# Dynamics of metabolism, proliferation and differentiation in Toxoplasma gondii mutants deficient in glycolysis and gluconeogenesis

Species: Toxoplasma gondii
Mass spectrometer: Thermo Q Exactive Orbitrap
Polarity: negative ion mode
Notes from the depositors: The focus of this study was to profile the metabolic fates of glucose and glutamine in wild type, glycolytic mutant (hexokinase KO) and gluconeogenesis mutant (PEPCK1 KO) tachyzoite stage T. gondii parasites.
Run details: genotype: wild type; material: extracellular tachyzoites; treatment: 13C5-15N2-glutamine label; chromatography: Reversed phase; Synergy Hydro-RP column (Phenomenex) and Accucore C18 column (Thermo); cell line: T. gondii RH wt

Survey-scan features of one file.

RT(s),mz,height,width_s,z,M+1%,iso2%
1008,709.403,1.1e5,5,1,40,-
1008,618.525,4.0e4,12,-,-,-
1008,407.282,3.7e4,12,-,-,-
1008,913.582,3.7e4,3,-,-,-
1008,248.855,3.4e4,3,-,-,-
1008,167.034,3.2e4,10,-,-,-
1008,480.326,3.5e4,17,-,-,-
1009,398.230,3.5e4,3,-,-,-
1009,659.551,4.1e4,14,-,-,-
1009,707.460,3.3e4,6,-,-,-
1009,211.097,3.3e4,8,-,-,-
1009,428.242,5.3e4,15,-,-,-
1009,130.086,4.2e4,33,-,-,-
1009,193.035,3.4e4,6,-,-,-
1010,533.268,4.6e4,5,-,-,-
1010,521.275,4.1e4,9,-,-,-
1010,751.539,3.9e4,10,-,-,-
1010,127.003,3.5e4,7,-,-,-
1010,497.292,1.5e5,4,1,30,-
1010,423.261,4.2e4,10,-,-,-
1010,582.308,4.1e4,4,-,-,-
1010,480.310,3.3e4,5,-,-,-
1010,144.991,3.8e4,8,-,-,-
1010,422.230,3.4e4,10,-,-,-
1011,699.498,5.0e4,29,-,-,-
1011,789.551,3.4e4,6,-,-,-
1011,676.967,5.4e4,6,-,-,-
1011,215.009,4.4e4,4,-,-,-
1011,285.244,4.3e4,7,-,-,-
1011,259.772,3.5e4,10,-,-,-
1011,335.901,3.4e4,14,-,-,-
1011,355.959,3.2e4,6,-,-,-
1012,345.930,4.5e4,19,-,-,-
1012,180.989,4.1e4,8,-,-,-
1012,337.142,3.6e4,4,-,-,-
1012,428.302,3.4e4,4,-,-,-
1012,267.914,3.4e4,4,-,-,-
1012,127.014,4.1e4,13,-,-,-
1012,579.360,3.4e4,2,-,-,-
1013,281.166,3.6e4,4,-,-,-
1013,119.035,3.3e4,3,-,-,-
1013,390.315,9.1e4,17,-,-,-
1013,215.009,3.5e4,2,-,-,-
1014,831.596,3.9e4,7,-,-,-
1014,174.886,3.5e4,4,-,-,-
1014,107.955,3.4e4,6,-,-,-
1014,144.044,3.3e4,2,-,-,-
1014,364.005,5.0e4,21,-,-,-
1014,407.293,4.6e4,6,-,-,-
1014,585.306,4.3e4,23,-,-,-
1014,163.039,3.5e4,12,-,-,-
1014,153.018,3.9e4,34,-,-,-
1015,394.296,5.4e4,5,-,-,-
1015,230.986,4.2e4,12,-,-,-
1015,165.055,4.1e4,8,-,-,-
1016,394.976,5.1e4,6,-,-,-
1016,723.499,4.5e4,9,-,-,-
1016,197.081,4.0e4,8,-,-,-
1016,742.979,3.9e4,5,-,-,-
1016,179.034,3.3e4,3,-,-,-
1016,656.961,3.3e4,7,-,-,-
1016,139.006,2.4e5,2,-,-,-
1016,305.176,1.3e5,9,-,-,-
1016,466.294,5.5e4,10,-,-,-
1016,246.055,5.5e4,32,-,-,-
1016,479.323,1.1e5,51,-,-,-
1016,150.889,7.5e4,2,-,-,-
1017,146.965,4.5e4,25,-,-,-
1017,369.240,5.9e4,6,-,-,-
1017,805.580,3.9e4,2,-,-,-
1017,693.624,3.8e4,2,-,-,-
1017,457.239,3.3e4,2,-,-,-
1017,543.282,1.6e5,13,-,-,-
1017,201.076,4.3e4,7,-,-,-
1017,132.922,1.5e5,8,-,-,-
1017,505.275,1.0e5,9,-,-,-
1017,562.230,7.3e4,12,-,-,-
1017,673.482,4.1e4,5,-,-,-
1017,480.310,3.5e4,12,-,-,-
1017,218.817,3.3e4,5,-,-,-
1018,544.967,8.9e4,83,-,-,-
1018,322.197,4.1e4,5,-,-,-
1018,889.574,3.7e4,5,-,-,-
1018,168.029,3.5e4,3,-,-,-
1018,626.557,6.2e4,8,-,-,-
1018,297.186,5.9e4,5,-,-,-
1018,187.060,4.7e4,33,-,-,-
1018,146.938,4.0e4,4,-,-,-
1018,651.569,3.3e4,4,-,-,-
1018,540.332,3.0e5,19,1,25,-
1018,320.200,1.1e5,7,-,-,-
1018,323.169,4.6e4,1,-,-,-
1018,831.661,4.4e4,4,-,-,-
1018,395.263,4.3e4,4,-,-,-
1018,852.574,4.2e4,5,-,-,-
1018,387.156,3.3e4,4,-,-,-
1018,494.242,2.6e5,13,1,32,-
1018,572.259,8.5e4,10,-,-,-
1018,253.127,7.5e4,14,-,-,-
1019,544.286,5.3e4,9,-,-,-
1019,158.081,4.6e4,17,-,-,-
1019,352.211,3.8e4,4,-,-,-
1019,321.244,3.6e4,2,-,-,-
1019,521.260,3.4e4,5,-,-,-
1019,139.075,3.3e4,10,-,-,-
1019,751.540,3.3e4,4,-,-,-
1019,132.922,1.5e5,2,-,-,-
1019,504.310,6.0e4,9,-,-,-
1019,313.209,3.9e4,4,-,-,-
1019,215.128,3.7e4,2,-,-,-
1019,383.353,3.6e4,16,-,-,-
1019,355.959,3.4e4,7,-,-,-
1019,504.271,3.3e5,13,-,-,-
1019,530.303,5.4e4,12,-,-,-
1019,107.955,3.8e4,2,-,-,-
1019,243.160,3.7e4,2,-,-,-
1019,155.034,3.4e4,5,-,-,-
1020,707.460,3.7e4,6,-,-,-
1020,344.979,6.9e4,37,-,-,-
1020,168.989,6.8e4,21,-,-,-
1020,204.077,1.1e5,150,-,-,-
1020,272.231,4.2e4,7,-,-,-
1020,854.592,4.2e4,12,-,-,-
1020,496.269,3.3e4,5,-,-,-
1021,258.150,9.8e4,5,-,-,-
1021,409.344,5.9e4,8,-,-,-
1021,280.983,4.2e4,5,-,-,-
1021,139.006,2.6e5,11,-,-,-
1021,162.019,3.6e4,4,-,-,-
1021,111.019,3.4e4,3,-,-,-
1021,119.975,3.3e4,5,-,-,-
1021,601.241,5.6e4,13,-,-,-
1021,202.908,3.5e4,5,-,-,-
1021,496.239,8.7e4,11,-,-,-
1021,215.009,6.1e4,3,-,-,-
1022,141.018,4.3e4,3,-,-,-
1022,259.772,3.9e4,6,-,-,-
1022,163.039,3.7e4,5,-,-,-
1022,584.247,3.5e4,3,-,-,-
1022,179.055,4.7e4,11,-,-,-
1022,151.025,4.1e4,13,-,-,-
1022,536.209,4.0e4,7,-,-,-
1022,552.202,6.0e4,4,-,-,-
1022,251.202,3.5e4,6,-,-,-
1022,543.350,3.4e4,3,-,-,-
1023,745.958,1.3e5,9,-,-,-
1023,593.278,4.0e4,2,-,-,-
1023,180.988,3.8e4,6,-,-,-
1023,228.798,3.8e4,16,-,-,-
1023,831.661,3.5e4,2,-,-,-
1023,218.986,1.0e5,99,-,-,-
1023,521.300,4.5e4,9,-,-,-
1023,641.322,5.1e4,3,-,-,-
1023,351.158,3.6e4,9,-,-,-
1024,611.270,4.7e4,8,-,-,-
1024,269.176,3.9e4,6,-,-,-
1024,199.929,3.8e4,8,-,-,-
1024,253.144,3.7e4,11,-,-,-
1024,129.018,7.6e4,13,-,-,-
1024,215.092,4.8e4,8,-,-,-
1024,162.981,4.7e4,39,-,-,-
1024,152.886,3.4e4,2,-,-,-
1025,295.175,3.9e4,14,-,-,-
1025,335.901,3.5e4,3,-,-,-
1025,271.192,3.3e4,2,-,-,-
1026,257.212,4.1e4,10,-,-,-
1026,173.895,7.9e4,1,-,-,-
1026,172.087,3.8e4,6,-,-,-
1026,519.279,3.4e4,3,-,-,-
1026,135.044,3.2e4,2,-,-,-
1027,601.309,5.2e4,25,-,-,-
1027,524.300,4.2e4,3,-,-,-
1027,166.050,4.1e4,5,-,-,-
1027,356.148,3.3e4,3,-,-,-
1027,256.084,5.4e4,86,-,-,-
1027,844.949,4.5e4,2,-,-,-
1027,225.061,3.5e4,2,-,-,-
1028,132.922,1.9e5,9,-,-,-
1028,295.228,8.2e4,14,-,-,-
1028,163.003,3.5e4,6,-,-,-
1028,707.460,4.5e4,7,-,-,-
1028,416.281,4.4e4,5,-,-,-
1028,355.959,3.7e4,3,-,-,-
1028,697.483,3.7e4,3,-,-,-
1028,243.124,3.4e4,2,-,-,-
1029,506.289,6.6e4,9,-,-,-
1029,521.276,3.6e4,11,-,-,-
1029,406.252,6.4e4,5,-,-,-
1029,241.144,3.5e4,11,-,-,-
1029,452.279,3.3e4,3,-,-,-
1029,526.332,3.8e4,12,-,-,-
1029,592.282,4.0e4,2,-,-,-
1029,162.019,3.8e4,6,-,-,-
1030,127.003,3.7e4,5,-,-,-
1030,803.566,3.4e4,2,-,-,-
1030,243.196,3.2e5,8,-,-,-
1030,724.948,5.0e4,7,-,-,-
1030,129.018,7.9e4,4,-,-,-
1030,337.185,4.0e4,21,-,-,-
1031,298.131,1.0e5,136,-,-,-
1031,363.241,7.8e4,11,-,-,-
1031,244.200,6.8e4,6,-,-,-
1031,270.798,3.6e4,10,-,-,-
1031,168.989,6.1e4,10,-,-,-
1031,355.959,3.6e4,2,-,-,-
1031,593.279,3.5e4,3,-,-,-
1032,252.852,4.6e4,6,-,-,-
1032,521.276,3.6e4,9,-,-,-
1032,351.158,3.4e4,6,-,-,-
1033,271.192,3.6e4,9,-,-,-
1033,300.263,4.2e4,11,-,-,-
1033,181.071,3.4e4,15,-,-,-
1033,129.018,7.5e4,2,-,-,-
1033,179.055,4.1e4,2,-,-,-
1033,315.001,3.8e4,4,-,-,-
1034,224.937,5.5e4,6,-,-,-
1034,566.128,4.5e4,3,-,-,-
1034,446.209,3.5e4,14,-,-,-
1034,520.258,7.8e4,16,1,38,-
1034,327.254,5.5e4,7,-,-,-
1034,353.249,5.0e4,7,-,-,-
1034,569.298,4.9e4,10,-,-,-
1034,383.353,4.8e4,5,-,-,-
1034,673.482,3.6e4,5,-,-,-
1034,438.301,9.8e4,20,-,-,-
1034,494.970,7.6e4,52,-,-,-
1034,215.092,4.0e4,13,-,-,-
1034,566.329,1.3e5,71,-,-,-
1034,183.011,5.2e4,29,-,-,-
1034,776.552,4.7e4,3,-,-,-
1034,664.564,3.7e4,8,-,-,-
1035,362.237,3.0e5,28,-,-,-
1035,543.351,3.9e4,5,-,-,-
1035,433.186,3.6e4,12,-,-,-
1035,230.986,3.5e4,6,-,-,-
1035,140.034,4.3e4,5,-,-,-
1036,107.955,4.0e4,12,-,-,-
1036,723.498,3.4e4,8,-,-,-
1036,541.334,3.3e4,7,-,-,-
1036,194.988,3.8e4,5,-,-,-
1036,438.288,3.5e4,6,-,-,-
1036,193.035,3.5e4,4,-,-,-
1036,253.144,3.6e4,21,-,-,-
1036,439.304,4.3e4,2,-,-,-
1036,457.239,4.0e4,2,-,-,-
1037,943.509,3.7e4,5,-,-,-
1037,124.954,3.4e4,10,-,-,-
1037,120.896,3.6e4,3,-,-,-
1037,333.220,4.4e4,6,-,-,-
1038,277.184,6.4e4,24,-,-,-
1038,409.279,3.7e4,6,-,-,-
1038,255.233,3.6e4,7,-,-,-
1039,160.051,9.1e4,56,-,-,-
1039,139.039,4.1e4,6,-,-,-
1039,235.075,3.2e4,2,-,-,-
1039,472.180,3.4e4,2,-,-,-
1039,168.029,3.3e4,6,-,-,-
1039,167.034,3.7e4,6,-,-,-
1039,225.061,3.5e4,6,-,-,-
1039,241.108,3.4e4,15,-,-,-
1039,584.247,3.5e4,2,-,-,-
1040,325.217,2.9e5,6,1,24,-
1040,135.019,3.4e4,15,-,-,-
1040,168.989,6.0e4,7,-,-,-
1040,655.160,3.7e4,4,-,-,-
1040,325.873,3.7e4,2,-,-,-
1040,530.286,7.0e4,19,-,-,-
1040,279.233,3.6e4,6,-,-,-
1041,393.172,2.4e5,43,-,-,-
1041,410.162,4.1e4,20,-,-,-
1041,137.917,3.5e4,5,-,-,-
1041,313.079,3.3e4,9,-,-,-
1041,299.096,7.8e4,5,-,-,-
1041,792.976,5.5e4,5,-,-,-
1041,543.349,4.1e4,6,-,-,-
1041,186.103,3.2e4,5,-,-,-
1041,444.973,6.8e4,67,-,-,-
1041,512.336,5.5e4,13,-,-,-
1041,227.129,4.7e4,22,-,-,-
1041,244.985,4.5e4,36,-,-,-
1041,379.157,3.9e4,9,-,-,-
1041,221.081,3.3e4,5,-,-,-
1042,212.999,6.1e4,55,-,-,-
1042,172.087,4.3e4,7,-,-,-
1042,377.200,4.2e4,5,-,-,-
1042,180.988,4.1e4,6,-,-,-
1042,673.482,3.7e4,5,-,-,-
1042,235.075,3.4e4,2,-,-,-
1042,145.991,3.2e4,6,-,-,-
1043,280.983,4.5e4,26,-,-,-
1043,152.034,4.2e4,13,-,-,-
1043,257.212,5.1e4,10,-,-,-
1044,215.009,6.8e4,3,-,-,-
1044,726.964,5.9e4,7,-,-,-
1044,279.233,3.9e4,6,-,-,-
1044,211.097,3.5e4,16,-,-,-
1044,201.905,3.5e4,4,-,-,-
1044,383.143,2.2e5,37,1,24,-
1044,432.183,1.5e5,28,-,-,-
1044,367.264,1.3e5,7,-,-,-
1044,389.256,9.1e4,26,-,-,-
1044,394.175,6.2e4,29,-,-,-
1044,526.332,3.9e4,6,-,-,-
1045,129.018,8.5e4,11,-,-,-
1045,943.510,3.5e4,3,-,-,-
1045,492.346,3.4e4,5,-,-,-
1045,314.047,4.1e4,14,-,-,-
1045,558.315,3.5e4,2,-,-,-
1045,461.160,6.5e4,16,-,-,-
1045,141.091,4.4e4,7,-,-,-
1045,115.003,4.0e4,21,-,-,-
1045,911.567,3.3e4,3,-,-,-
1045,325.873,3.3e4,3,-,-,-
1045,392.258,6.4e4,6,-,-,-
1045,446.210,3.8e4,10,-,-,-
1045,177.912,3.8e4,4,-,-,-
1045,166.050,3.4e4,10,-,-,-
1046,110.035,4.1e4,6,-,-,-
1046,129.975,3.3e4,3,-,-,-
1046,368.268,4.0e4,5,-,-,-
1046,570.327,3.4e4,10,-,-,-
1047,393.260,4.8e4,11,-,-,-
1047,119.035,3.3e4,2,-,-,-
1047,215.128,3.3e4,8,-,-,-
1047,117.018,7.4e4,55,-,-,-
1047,521.276,3.7e4,4,-,-,-
1047,228.903,3.4e4,12,-,-,-
1047,179.071,4.7e4,3,-,-,-
1047,277.145,3.9e4,7,-,-,-
1047,409.278,3.7e4,4,-,-,-
1047,315.001,3.3e4,3,-,-,-
1048,384.276,1.5e5,6,-,-,-
1048,129.018,7.9e4,4,-,-,-
1048,385.140,8.1e4,34,-,-,-
1048,121.003,6.0e4,19,-,-,-
1048,315.254,4.8e4,9,-,-,-
1048,451.131,4.4e4,11,-,-,-
1048,165.041,4.0e4,3,-,-,-
1048,166.050,3.3e4,3,-,-,-
1048,515.300,1.1e5,46,-,-,-
1048,830.592,4.8e4,11,-,-,-
1048,618.525,4.0e4,13,-,-,-
1048,129.975,3.9e4,3,-,-,-
1048,994.939,3.9e4,9,-,-,-
1048,241.144,3.3e4,11,-,-,-
1048,315.844,3.3e4,4,-,-,-
1048,268.801,5.5e4,10,-,-,-
1048,473.307,5.1e4,6,-,-,-
1048,402.286,3.7e4,6,-,-,-
1049,221.902,7.3e4,32,-,-,-
1049,295.095,4.4e4,28,-,-,-
1049,413.918,3.8e4,5,-,-,-
1049,118.003,2.0e5,97,-,-,-
1049,150.889,1.8e5,3,-,-,-
1049,665.292,3.4e4,3,-,-,-
1049,169.025,1.8e5,76,-,-,-
1049,617.521,1.0e5,19,-,-,-
1049,138.909,3.7e4,3,-,-,-
1049,288.102,3.7e4,17,-,-,-
1049,469.295,5.3e4,4,-,-,-
1049,516.302,4.5e4,5,-,-,-
1049,394.976,4.5e4,12,-,-,-
1049,151.025,4.4e4,2,-,-,-
1049,230.986,3.6e4,3,-,-,-
1049,125.023,3.2e4,2,-,-,-
1050,259.772,4.1e4,23,-,-,-
1050,190.842,1.3e5,70,-,-,-
1050,335.236,6.5e4,6,-,-,-
1050,183.102,4.9e4,9,-,-,-
1050,444.262,1.4e5,53,-,-,-
1050,616.528,1.2e5,49,-,-,-
1050,525.331,1.1e5,77,-,-,-
1050,163.039,3.6e4,5,-,-,-
1050,326.982,3.4e4,10,-,-,-
1050,569.329,3.4e4,5,-,-,-
1050,172.087,3.4e4,5,-,-,-
1050,297.207,3.2e4,1,-,-,-
1051,174.886,1.0e5,26,-,-,-
1051,129.018,9.8e4,7,-,-,-
1051,194.837,4.8e4,17,-,-,-
1051,223.900,3.7e4,3,-,-,-
1051,168.986,3.4e4,5,-,-,-
1051,107.024,3.3e4,9,-,-,-
1051,299.259,3.6e5,6,1,24,-
1051,124.000,2.6e5,66,-,-,-
1051,197.081,4.6e4,40,-,-,-
1051,495.247,4.2e4,3,-,-,-
1051,624.305,4.1e4,3,-,-,-
1051,321.244,4.0e4,2,-,-,-
1051,139.075,3.7e4,20,-,-,-
1051,228.798,3.5e4,12,-,-,-
1051,592.283,4.7e4,15,-,-,-
1051,697.483,3.9e4,18,-,-,-
1051,199.133,3.3e4,2,-,-,-
1051,466.294,7.9e4,18,-,-,-
1051,519.330,7.3e4,43,-,-,-
1051,228.903,4.5e4,2,-,-,-
1051,520.332,4.4e4,7,-,-,-
1052,162.930,6.3e4,37,-,-,-
1052,425.110,3.8e4,18,-,-,-
